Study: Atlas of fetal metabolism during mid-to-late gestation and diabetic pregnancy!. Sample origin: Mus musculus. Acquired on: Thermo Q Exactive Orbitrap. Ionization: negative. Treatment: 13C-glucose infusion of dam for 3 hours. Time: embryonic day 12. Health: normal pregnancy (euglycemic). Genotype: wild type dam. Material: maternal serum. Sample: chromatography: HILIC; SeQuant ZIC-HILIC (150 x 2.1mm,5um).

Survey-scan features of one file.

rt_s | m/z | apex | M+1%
383 | 257.0746 | 3.0e4 | -
383 | 135.0222 | 2.4e4 | -
383 | 182.9815 | 1.8e4 | -
383 | 362.1351 | 1.8e4 | -
383 | 94.9758 | 1.6e4 | -
386 | 287.0508 | 2.1e5 | 18
386 | 193.0702 | 1.1e5 | -
386 | 122.9659 | 8.0e4 | -
386 | 103.0020 | 7.6e4 | -
386 | 188.9377 | 4.4e4 | -
386 | 341.1197 | 3.9e4 | -
386 | 194.9386 | 2.9e4 | -
386 | 133.0126 | 2.8e4 | -
386 | 204.9116 | 2.7e4 | -
386 | 166.9557 | 2.6e4 | -
386 | 359.0966 | 2.5e4 | -
386 | 192.0864 | 2.1e4 | -
386 | 184.8944 | 2.0e4 | -
386 | 88.0024 | 1.6e4 | -
386 | 328.9236 | 1.6e4 | -
386 | 228.9304 | 1.4e4 | -
386 | 227.1022 | 1.4e4 | -
386 | 206.9484 | 1.3e4 | -
386 | 236.1723 | 1.2e4 | -
390 | 102.0544 | 3.2e5 | -
390 | 189.0013 | 1.4e5 | -
390 | 191.0546 | 9.1e4 | -
390 | 308.9937 | 9.0e4 | -
390 | 334.9900 | 8.1e4 | -
390 | 167.0421 | 5.8e4 | -
390 | 173.0805 | 5.1e4 | -
390 | 228.9940 | 5.1e4 | -
390 | 207.0496 | 4.4e4 | -
390 | 361.0620 | 4.0e4 | -
390 | 340.9844 | 3.3e4 | -
390 | 273.0273 | 3.3e4 | -
390 | 94.9914 | 3.3e4 | -
390 | 427.9630 | 2.4e4 | -
390 | 123.9004 | 2.0e4 | -
390 | 333.9935 | 2.0e4 | -
